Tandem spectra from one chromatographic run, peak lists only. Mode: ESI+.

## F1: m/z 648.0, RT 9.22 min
453.8 <1.00>, 454.8 <0.34>, 648.0 <0.13>, 435.8 <0.05>, 407.7 <0.03>, 471.8 <0.03>, 357.6 <0.02>, 217.4 <0.02>

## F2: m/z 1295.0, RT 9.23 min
453.8 <1.00>, 454.8 <0.67>, 471.8 <0.49>, 472.8 <0.37>, 173.5 <0.23>, 649.0 <0.19>, 648.0 <0.16>, 407.7 <0.04>, 453.8 <0.04>, 408.7 <0.04>, 472.8 <0.03>, 173.5 <0.03>, 435.8 <0.03>, 189.4 <0.03>, 317.5 <0.02>, 436.8 <0.02>, 453.7 <0.02>, 1116.5 <0.02>, 642.7 <0.02>, 263.4 <0.02>, 462.6 <0.02>

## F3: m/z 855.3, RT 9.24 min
173.5 <1.00>, 454.8 <0.38>, 453.8 <0.32>, 173.5 <0.27>, 455.8 <0.18>, 697.2 <0.08>, 261.4 <0.07>, 237.2 <0.07>, 310.7 <0.07>, 144.2 <0.06>, 152.7 <0.06>, 183.3 <0.06>, 213.1 <0.06>, 145.7 <0.05>, 168.0 <0.05>, 149.9 <0.05>, 112.8 <0.05>, 116.2 <0.04>, 116.2 <0.04>, 127.5 <0.04>, 125.1 <0.04>, 122.0 <0.04>, 92.7 <0.03>, 97.3 <0.03>

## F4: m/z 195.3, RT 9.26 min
195.3 <1.00>, 138.2 <0.62>, 89.1 <0.58>, 114.1 <0.24>, 195.3 <0.20>, 110.2 <0.16>, 136.2 <0.13>, 113.1 <0.09>, 72.0 <0.09>, 146.8 <0.09>, 110.1 <0.09>, 133.2 <0.09>, 173.5 <0.08>, 91.0 <0.07>, 146.8 <0.06>, 72.0 <0.06>, 146.9 <0.06>, 73.0 <0.05>, 151.2 <0.05>, 161.5 <0.05>, 136.0 <0.05>, 105.7 <0.05>, 66.1 <0.05>, 91.0 <0.05>, 91.2 <0.04>

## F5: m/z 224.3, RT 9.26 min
224.4 <1.00>, 114.1 <0.71>, 93.2 <0.62>, 165.2 <0.38>, 160.1 <0.37>, 132.1 <0.30>, 155.1 <0.30>, 142.1 <0.27>, 183.2 <0.25>, 121.2 <0.25>, 79.1 <0.20>, 58.1 <0.14>, 91.1 <0.10>, 73.0 <0.07>, 60.1 <0.07>, 156.1 <0.06>, 201.2 <0.06>, 57.0 <0.06>, 95.1 <0.05>, 119.2 <0.05>, 179.2 <0.05>, 91.0 <0.02>, 105.1 <0.02>, 178.1 <0.02>, 173.5 <0.02>, 133.1 <0.01>

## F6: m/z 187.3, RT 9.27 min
88.1 <1.00>, 187.3 <0.46>, 83.2 <0.32>, 173.5 <0.31>, 55.1 <0.19>, 173.5 <0.08>, 119.1 <0.04>, 120.1 <0.03>, 116.9 <0.03>, 54.7 <0.02>, 62.9 <0.02>, 146.2 <0.02>, 76.4 <0.02>, 114.2 <0.02>, 155.4 <0.02>, 51.1 <0.02>, 83.2 <0.02>, 59.4 <0.02>

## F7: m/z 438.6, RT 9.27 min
137.2 <1.00>, 241.4 <0.43>, 302.4 <0.41>, 285.4 <0.15>, 209.3 <0.12>, 239.3 <0.07>, 303.4 <0.06>, 242.4 <0.06>, 138.2 <0.05>, 253.3 <0.03>, 257.4 <0.03>, 221.3 <0.03>

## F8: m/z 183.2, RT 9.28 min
119.1 <1.00>, 114.1 <0.88>, 142.1 <0.47>, 60.0 <0.24>, 101.1 <0.23>, 132.1 <0.19>, 57.0 <0.18>, 142.1 <0.17>, 155.1 <0.13>, 73.0 <0.13>, 173.5 <0.12>, 91.0 <0.08>, 173.5 <0.08>, 101.2 <0.07>, 183.4 <0.06>, 95.2 <0.06>, 180.1 <0.05>, 123.2 <0.05>, 114.9 <0.05>, 119.8 <0.05>, 74.2 <0.05>, 67.7 <0.05>, 98.1 <0.05>, 136.5 <0.05>, 64.2 <0.04>, 53.3 <0.04>, 76.1 <0.04>

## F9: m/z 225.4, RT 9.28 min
118.1 <1.00>, 225.4 <0.63>, 225.4 <0.50>, 162.1 <0.47>, 94.2 <0.31>, 117.1 <0.30>, 114.1 <0.22>, 100.1 <0.22>, 144.1 <0.21>, 141.1 <0.20>, 93.2 <0.17>, 166.2 <0.17>, 122.2 <0.13>, 185.2 <0.13>, 100.2 <0.12>, 140.1 <0.10>, 85.0 <0.09>, 99.1 <0.09>, 142.1 <0.08>, 61.1 <0.07>, 143.1 <0.07>, 58.1 <0.07>, 79.1 <0.07>, 146.8 <0.06>, 128.1 <0.06>, 144.1 <0.06>, 115.1 <0.06>, 165.2 <0.05>, 60.1 <0.05>, 80.1 <0.05>, 83.2 <0.05>, 121.2 <0.05>, 59.0 <0.05>, 173.5 <0.05>, 146.9 <0.04>, 155.1 <0.04>

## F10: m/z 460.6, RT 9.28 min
460.6 <1.00>, 173.5 <0.23>, 392.3 <0.05>, 191.8 <0.04>, 90.8 <0.04>, 112.9 <0.04>, 109.8 <0.04>, 449.0 <0.04>, 252.0 <0.04>, 113.1 <0.04>, 85.5 <0.03>, 73.0 <0.03>, 69.7 <0.03>

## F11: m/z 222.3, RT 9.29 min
222.3 <1.00>, 119.2 <0.40>, 58.1 <0.39>, 178.3 <0.38>, 135.2 <0.27>, 91.1 <0.25>, 163.2 <0.21>, 112.1 <0.16>, 118.2 <0.14>, 153.1 <0.11>, 130.1 <0.11>, 158.1 <0.10>, 140.1 <0.09>, 173.5 <0.09>, 181.2 <0.06>, 222.4 <0.06>, 59.1 <0.06>, 107.2 <0.05>, 60.1 <0.04>, 153.3 <0.03>, 204.3 <0.03>, 65.7 <0.03>, 173.7 <0.03>, 71.0 <0.03>, 97.4 <0.03>, 110.0 <0.03>

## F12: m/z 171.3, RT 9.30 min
171.3 <1.00>, 72.1 <0.79>, 89.2 <0.54>, 83.2 <0.20>, 55.1 <0.18>, 130.3 <0.06>, 70.1 <0.05>, 131.1 <0.05>, 57.1 <0.04>, 90.0 <0.04>, 61.5 <0.03>, 62.1 <0.03>, 149.1 <0.03>, 85.9 <0.03>, 67.5 <0.03>, 70.0 <0.02>, 86.8 <0.02>, 64.8 <0.02>

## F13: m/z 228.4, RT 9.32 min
95.2 <1.00>, 120.1 <0.63>, 109.2 <0.58>, 175.3 <0.57>, 81.2 <0.50>, 55.1 <0.40>, 67.1 <0.36>, 164.1 <0.32>, 83.2 <0.31>, 97.2 <0.26>, 164.1 <0.25>, 193.4 <0.23>, 69.1 <0.20>, 119.1 <0.17>, 228.5 <0.17>, 173.5 <0.17>, 143.1 <0.15>, 146.1 <0.14>, 115.1 <0.12>, 102.1 <0.12>, 228.4 <0.12>, 126.1 <0.12>, 142.1 <0.11>, 56.0 <0.11>, 119.2 <0.11>, 93.2 <0.11>, 135.3 <0.10>, 187.1 <0.09>, 92.0 <0.08>, 101.1 <0.07>, 124.1 <0.06>, 137.9 <0.05>, 91.1 <0.05>, 136.9 <0.05>, 184.0 <0.05>, 76.9 <0.05>

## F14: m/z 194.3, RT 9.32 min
135.2 <1.00>, 194.3 <0.91>, 58.1 <0.24>, 107.2 <0.16>, 112.1 <0.12>, 112.1 <0.10>, 173.5 <0.08>, 149.2 <0.07>, 130.1 <0.07>, 176.2 <0.06>, 71.0 <0.05>, 71.0 <0.04>, 153.2 <0.03>, 79.3 <0.03>, 61.7 <0.03>, 103.0 <0.03>, 144.1 <0.03>, 76.9 <0.03>, 104.7 <0.03>, 155.9 <0.03>, 83.7 <0.03>, 89.1 <0.03>, 60.3 <0.03>, 55.9 <0.03>, 127.3 <0.03>, 60.7 <0.03>, 145.3 <0.03>, 71.7 <0.03>, 60.7 <0.02>

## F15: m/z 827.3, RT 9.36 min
454.8 <1.00>, 453.8 <0.73>, 173.5 <0.60>, 173.5 <0.38>, 455.8 <0.31>, 649.0 <0.22>, 650.0 <0.14>, 199.8 <0.08>, 218.4 <0.08>, 433.9 <0.08>, 344.9 <0.08>, 341.7 <0.08>, 268.4 <0.07>, 490.6 <0.07>, 353.7 <0.07>, 190.4 <0.07>, 357.5 <0.07>, 243.0 <0.07>, 211.8 <0.07>, 166.3 <0.06>, 154.7 <0.06>, 102.7 <0.05>, 89.2 <0.04>, 89.9 <0.04>

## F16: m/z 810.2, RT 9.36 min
453.8 <1.00>, 173.5 <0.46>, 454.8 <0.39>, 471.8 <0.15>, 648.0 <0.10>, 435.8 <0.09>, 510.6 <0.08>, 197.6 <0.07>, 298.9 <0.07>, 232.5 <0.06>, 181.8 <0.06>, 171.7 <0.06>, 175.4 <0.06>, 141.0 <0.06>, 153.0 <0.06>, 114.1 <0.05>, 116.3 <0.05>, 132.9 <0.05>, 114.1 <0.05>, 135.1 <0.05>, 125.5 <0.05>, 136.0 <0.05>, 109.6 <0.05>, 106.7 <0.04>, 110.2 <0.04>, 101.5 <0.04>, 98.7 <0.04>

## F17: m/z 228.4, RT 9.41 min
95.2 <1.00>, 109.2 <0.62>, 81.2 <0.51>, 175.3 <0.49>, 55.1 <0.43>, 67.1 <0.38>, 83.2 <0.36>, 193.4 <0.24>, 97.2 <0.23>, 69.1 <0.22>, 120.1 <0.22>, 133.2 <0.17>, 143.1 <0.13>, 93.2 <0.11>, 173.5 <0.11>, 119.1 <0.10>, 228.4 <0.09>, 119.2 <0.09>, 211.4 <0.09>, 142.1 <0.08>, 164.1 <0.08>, 187.2 <0.07>, 126.1 <0.07>, 115.1 <0.06>, 228.3 <0.05>, 187.1 <0.04>, 182.1 <0.04>, 92.0 <0.04>, 56.0 <0.03>, 164.1 <0.03>, 138.1 <0.02>, 66.0 <0.02>, 156.0 <0.02>, 59.9 <0.02>

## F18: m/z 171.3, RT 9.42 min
171.3 <1.00>, 72.1 <0.76>, 89.2 <0.60>, 83.2 <0.25>, 55.1 <0.14>, 149.1 <0.07>, 130.3 <0.06>, 130.2 <0.06>, 131.1 <0.04>, 121.6 <0.03>, 57.1 <0.03>, 111.0 <0.03>, 65.9 <0.03>, 69.4 <0.03>, 157.6 <0.03>, 70.1 <0.03>, 91.1 <0.03>, 80.0 <0.03>, 70.9 <0.03>, 74.2 <0.03>, 88.9 <0.03>, 56.5 <0.03>, 96.7 <0.03>

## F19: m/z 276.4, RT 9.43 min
137.2 <1.00>, 140.2 <0.11>, 95.2 <0.10>, 123.2 <0.09>, 276.6 <0.08>

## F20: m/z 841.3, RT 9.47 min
453.8 <1.00>, 454.8 <0.55>, 435.8 <0.16>, 219.4 <0.15>, 436.8 <0.07>, 471.8 <0.06>, 141.2 <0.05>, 472.8 <0.04>, 407.7 <0.03>, 245.4 <0.03>, 189.4 <0.03>, 408.7 <0.03>, 201.4 <0.03>, 207.3 <0.02>, 649.0 <0.02>, 161.3 <0.02>

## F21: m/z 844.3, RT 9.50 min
173.5 <1.00>, 438.8 <0.68>, 437.8 <0.44>, 439.8 <0.22>, 173.5 <0.20>, 203.4 <0.15>, 349.7 <0.11>, 507.2 <0.10>, 787.9 <0.09>, 455.8 <0.09>, 513.5 <0.09>, 174.2 <0.09>, 181.9 <0.08>, 177.8 <0.08>, 300.7 <0.08>, 294.7 <0.08>, 183.3 <0.07>, 118.2 <0.07>, 161.3 <0.07>, 174.6 <0.07>, 119.8 <0.06>, 109.8 <0.06>, 109.8 <0.06>, 111.3 <0.05>, 117.2 <0.05>, 91.4 <0.05>, 101.4 <0.05>, 96.8 <0.04>

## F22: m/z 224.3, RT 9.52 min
224.4 <1.00>, 114.1 <0.70>, 93.2 <0.65>, 165.2 <0.40>, 160.1 <0.32>, 155.1 <0.31>, 183.2 <0.30>, 132.1 <0.30>, 121.2 <0.24>, 142.1 <0.23>, 79.1 <0.20>, 58.1 <0.16>, 91.1 <0.12>, 60.1 <0.08>, 73.0 <0.07>, 201.2 <0.06>, 95.1 <0.06>, 119.2 <0.05>, 156.1 <0.05>, 57.0 <0.04>, 179.2 <0.04>, 91.0 <0.04>, 178.1 <0.03>, 173.5 <0.02>, 105.1 <0.02>, 139.1 <0.02>, 133.1 <0.02>, 103.2 <0.01>, 115.1 <0.01>

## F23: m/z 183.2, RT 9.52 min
114.1 <1.00>, 119.1 <0.99>, 142.1 <0.48>, 60.0 <0.31>, 101.1 <0.27>, 142.1 <0.17>, 57.0 <0.17>, 132.1 <0.16>, 155.1 <0.14>, 73.0 <0.14>, 173.5 <0.10>, 91.0 <0.08>, 95.2 <0.07>, 160.1 <0.05>, 164.2 <0.05>, 107.5 <0.05>, 127.2 <0.05>, 101.2 <0.05>, 99.3 <0.05>, 65.7 <0.05>, 140.5 <0.04>, 60.7 <0.04>, 130.2 <0.04>, 112.1 <0.04>, 144.6 <0.04>, 139.4 <0.04>

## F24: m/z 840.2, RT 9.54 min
453.8 <1.00>, 173.5 <0.28>, 469.8 <0.18>, 435.8 <0.08>, 648.0 <0.07>, 470.8 <0.07>, 471.8 <0.06>, 487.8 <0.06>, 173.5 <0.05>, 407.7 <0.05>, 488.8 <0.04>, 439.8 <0.04>, 453.7 <0.04>, 235.4 <0.04>, 201.9 <0.03>, 452.8 <0.03>, 448.8 <0.03>, 219.4 <0.03>, 437.1 <0.03>, 210.2 <0.02>, 145.2 <0.02>, 153.2 <0.02>, 211.9 <0.02>, 183.0 <0.02>, 177.0 <0.02>

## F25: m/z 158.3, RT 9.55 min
158.3 <1.00>, 102.2 <0.39>, 57.1 <0.29>, 158.3 <0.18>, 145.7 <0.04>, 107.9 <0.04>, 106.8 <0.04>, 82.2 <0.04>, 145.1 <0.04>, 100.2 <0.04>, 57.8 <0.04>, 53.5 <0.04>, 75.6 <0.03>, 102.1 <0.03>, 91.4 <0.03>, 69.8 <0.03>, 79.2 <0.03>, 50.4 <0.03>, 53.3 <0.03>, 137.7 <0.03>, 57.0 <0.03>

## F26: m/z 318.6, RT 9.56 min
318.6 <1.00>, 256.5 <0.51>, 278.5 <0.22>, 166.3 <0.10>, 71.2 <0.09>, 88.2 <0.07>, 318.5 <0.07>, 215.1 <0.06>, 119.5 <0.06>, 173.5 <0.06>, 180.0 <0.06>, 79.5 <0.06>, 242.2 <0.06>, 59.6 <0.05>, 90.9 <0.05>

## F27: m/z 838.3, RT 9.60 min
454.8 <1.00>, 453.8 <0.85>, 173.5 <0.68>, 455.8 <0.30>, 173.5 <0.27>, 472.8 <0.19>, 469.8 <0.17>, 515.2 <0.09>, 471.8 <0.09>, 512.6 <0.08>, 601.6 <0.08>, 665.2 <0.08>, 408.7 <0.07>, 792.5 <0.07>, 378.6 <0.07>, 345.5 <0.07>, 135.3 <0.07>, 827.8 <0.07>, 295.4 <0.07>, 143.1 <0.07>, 246.4 <0.07>, 154.0 <0.07>, 112.8 <0.06>, 144.3 <0.05>, 107.0 <0.05>, 92.4 <0.04>, 96.1 <0.04>, 104.8 <0.04>, 103.7 <0.04>, 96.0 <0.04>

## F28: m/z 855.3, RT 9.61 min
453.8 <1.00>, 454.8 <0.54>, 471.8 <0.17>, 472.8 <0.10>, 435.8 <0.04>, 173.5 <0.03>, 155.2 <0.03>, 453.7 <0.03>, 407.7 <0.02>, 408.7 <0.02>

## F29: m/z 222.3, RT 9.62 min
222.3 <1.00>, 58.1 <0.54>, 119.2 <0.46>, 178.3 <0.42>, 135.2 <0.37>, 112.1 <0.27>, 163.2 <0.26>, 91.1 <0.25>, 140.1 <0.17>, 59.1 <0.10>, 118.2 <0.10>, 146.8 <0.07>, 158.1 <0.07>, 173.5 <0.07>, 107.2 <0.06>, 113.1 <0.05>, 146.8 <0.04>, 146.9 <0.04>, 222.4 <0.04>, 146.9 <0.04>, 62.5 <0.04>, 146.8 <0.04>, 75.0 <0.04>, 71.4 <0.04>, 146.9 <0.04>, 121.0 <0.03>, 90.0 <0.03>, 101.2 <0.03>, 55.0 <0.03>, 88.6 <0.03>, 84.0 <0.03>, 176.4 <0.03>, 88.0 <0.03>, 92.9 <0.03>, 67.6 <0.03>, 96.8 <0.03>

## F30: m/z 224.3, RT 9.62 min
224.4 <1.00>, 114.1 <0.66>, 93.2 <0.57>, 165.2 <0.36>, 155.1 <0.32>, 160.1 <0.31>, 132.1 <0.28>, 183.2 <0.28>, 121.2 <0.22>, 142.1 <0.21>, 79.1 <0.16>, 58.1 <0.13>, 91.1 <0.11>, 73.0 <0.08>, 60.1 <0.08>, 156.1 <0.06>, 119.2 <0.06>, 57.0 <0.05>, 201.2 <0.05>, 95.1 <0.04>, 178.1 <0.04>, 179.2 <0.03>, 173.5 <0.03>, 91.0 <0.02>, 105.1 <0.02>, 138.1 <0.02>, 133.1 <0.02>

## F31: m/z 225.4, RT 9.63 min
225.4 <1.00>, 118.1 <0.50>, 100.2 <0.28>, 225.4 <0.25>, 162.1 <0.24>, 117.1 <0.16>, 141.1 <0.14>, 114.1 <0.12>, 61.1 <0.10>, 144.1 <0.10>, 94.2 <0.09>, 143.3 <0.09>, 100.1 <0.08>, 83.2 <0.08>, 185.2 <0.07>, 93.2 <0.07>, 166.2 <0.06>, 140.1 <0.05>, 55.1 <0.04>, 115.1 <0.04>, 99.1 <0.04>, 142.1 <0.04>, 122.2 <0.04>, 85.0 <0.03>, 165.2 <0.03>, 144.1 <0.03>, 58.1 <0.03>, 121.2 <0.03>, 146.8 <0.03>, 160.1 <0.02>, 79.1 <0.02>, 162.2 <0.02>, 91.1 <0.02>, 57.0 <0.02>, 59.0 <0.02>, 147.0 <0.02>

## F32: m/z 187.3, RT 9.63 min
88.1 <1.00>, 187.3 <0.46>, 173.5 <0.41>, 83.2 <0.29>, 55.1 <0.14>, 119.1 <0.06>, 173.6 <0.05>, 120.1 <0.05>, 105.2 <0.04>, 146.2 <0.04>, 97.1 <0.03>, 89.5 <0.03>, 182.2 <0.03>, 104.2 <0.03>, 92.2 <0.03>, 78.6 <0.03>, 69.7 <0.03>, 52.1 <0.03>, 71.5 <0.03>, 59.7 <0.03>, 160.1 <0.03>, 177.2 <0.03>, 60.0 <0.02>

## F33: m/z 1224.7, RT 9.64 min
855.3 <1.00>, 580.9 <0.91>, 579.9 <0.90>, 453.8 <0.68>, 454.8 <0.49>, 599.0 <0.45>, 407.7 <0.44>, 408.7 <0.40>, 189.4 <0.34>, 598.0 <0.24>, 854.3 <0.21>, 173.5 <0.17>, 217.4 <0.15>, 745.2 <0.15>, 175.3 <0.12>, 562.9 <0.12>, 149.3 <0.09>, 293.6 <0.09>, 725.9 <0.08>, 190.4 <0.08>, 304.7 <0.08>, 664.4 <0.08>, 268.5 <0.08>, 199.9 <0.08>, 496.8 <0.07>, 194.3 <0.07>, 187.2 <0.07>, 212.2 <0.07>, 150.8 <0.07>, 236.9 <0.07>, 217.6 <0.06>, 187.1 <0.06>, 174.7 <0.06>, 135.3 <0.06>, 128.3 <0.05>

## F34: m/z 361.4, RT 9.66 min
173.5 <1.00>, 129.1 <0.26>, 297.3 <0.15>, 338.3 <0.12>, 299.2 <0.10>, 185.3 <0.09>, 315.3 <0.09>, 222.6 <0.07>, 86.0 <0.07>, 112.2 <0.07>, 361.5 <0.07>, 254.5 <0.07>, 320.3 <0.06>, 212.5 <0.06>, 197.2 <0.06>, 95.8 <0.06>, 216.0 <0.06>, 98.9 <0.06>, 92.1 <0.05>, 89.5 <0.05>, 127.1 <0.05>

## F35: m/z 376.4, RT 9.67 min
297.3 <1.00>, 320.3 <0.82>, 338.3 <0.34>, 299.2 <0.26>, 315.3 <0.17>, 298.3 <0.14>, 321.3 <0.12>, 361.4 <0.11>, 281.2 <0.06>, 339.3 <0.06>, 322.3 <0.04>, 362.4 <0.03>, 173.5 <0.03>, 316.3 <0.03>, 311.3 <0.02>, 146.8 <0.02>, 300.3 <0.02>

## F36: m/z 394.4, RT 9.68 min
338.3 <1.00>, 356.4 <0.40>, 297.3 <0.28>, 394.7 <0.24>, 301.2 <0.23>, 339.3 <0.23>, 379.4 <0.19>, 357.4 <0.17>, 322.3 <0.16>, 195.3 <0.14>, 299.2 <0.13>, 173.5 <0.10>, 146.8 <0.09>, 315.3 <0.08>, 146.9 <0.08>, 341.3 <0.08>, 340.3 <0.07>, 187.1 <0.07>, 189.0 <0.07>, 192.8 <0.06>, 89.1 <0.06>, 161.7 <0.06>, 294.9 <0.06>, 84.7 <0.06>, 276.2 <0.06>, 70.0 <0.05>, 72.4 <0.05>, 69.4 <0.05>

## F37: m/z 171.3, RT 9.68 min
171.3 <1.00>, 72.1 <0.78>, 89.2 <0.55>, 55.1 <0.23>, 83.2 <0.19>, 130.3 <0.08>, 70.1 <0.06>, 130.2 <0.04>, 57.3 <0.03>, 85.3 <0.03>, 52.8 <0.03>, 161.3 <0.03>, 85.2 <0.03>, 67.8 <0.03>, 53.1 <0.03>, 57.7 <0.02>

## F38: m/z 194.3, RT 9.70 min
135.2 <1.00>, 194.3 <0.97>, 58.1 <0.21>, 112.1 <0.12>, 107.2 <0.11>, 149.2 <0.08>, 71.0 <0.08>, 112.1 <0.06>, 89.1 <0.05>, 173.5 <0.05>, 194.3 <0.04>, 71.0 <0.04>, 130.1 <0.03>, 148.4 <0.03>, 106.5 <0.03>, 59.1 <0.03>, 146.8 <0.03>, 64.5 <0.03>, 82.9 <0.03>, 93.2 <0.03>, 57.7 <0.02>

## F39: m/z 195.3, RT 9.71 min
195.3 <1.00>, 138.2 <0.59>, 89.1 <0.45>, 195.3 <0.28>, 114.1 <0.26>, 173.5 <0.15>, 136.2 <0.15>, 155.1 <0.14>, 113.1 <0.10>, 133.2 <0.08>, 73.0 <0.08>, 72.0 <0.07>, 110.1 <0.07>, 154.1 <0.07>, 96.4 <0.05>, 122.7 <0.05>, 91.0 <0.05>, 106.1 <0.04>, 101.6 <0.04>

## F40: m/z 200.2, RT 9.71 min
115.1 <1.00>, 56.0 <0.63>, 136.1 <0.41>, 159.1 <0.36>, 97.1 <0.26>, 138.1 <0.17>, 200.4 <0.15>, 118.1 <0.13>, 73.0 <0.11>, 91.0 <0.10>, 154.1 <0.09>, 108.1 <0.08>, 129.1 <0.07>, 177.1 <0.07>, 74.2 <0.07>, 159.3 <0.06>, 200.3 <0.06>, 114.1 <0.06>, 136.1 <0.05>, 118.1 <0.05>, 126.1 <0.05>, 173.5 <0.04>, 86.8 <0.03>, 98.6 <0.03>, 125.4 <0.03>, 131.1 <0.03>, 88.4 <0.03>, 109.5 <0.03>, 200.3 <0.03>, 100.3 <0.03>

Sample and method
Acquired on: Orbitrap ID-X
Study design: Interlaboratory comparison of LC-MS analysis of marine dissolved organic matter and algal extracts. Samples include algal extracts (A), a mixture (M), and dilutions/mixtures thereof, with blanks and QC mixes measured in triplicate in positive mode.
Preparation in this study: Solid-phase extraction (PPL) of marine DOM and algal extracts; LC-MS/MS on Orbitrap ID-X, positive mode, data-dependent MS2.
Run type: pooled QC
Method: Orbitrap ID-X, positive mode, MS2
Title: DOM Interlab-LCMS 2021 - lab13
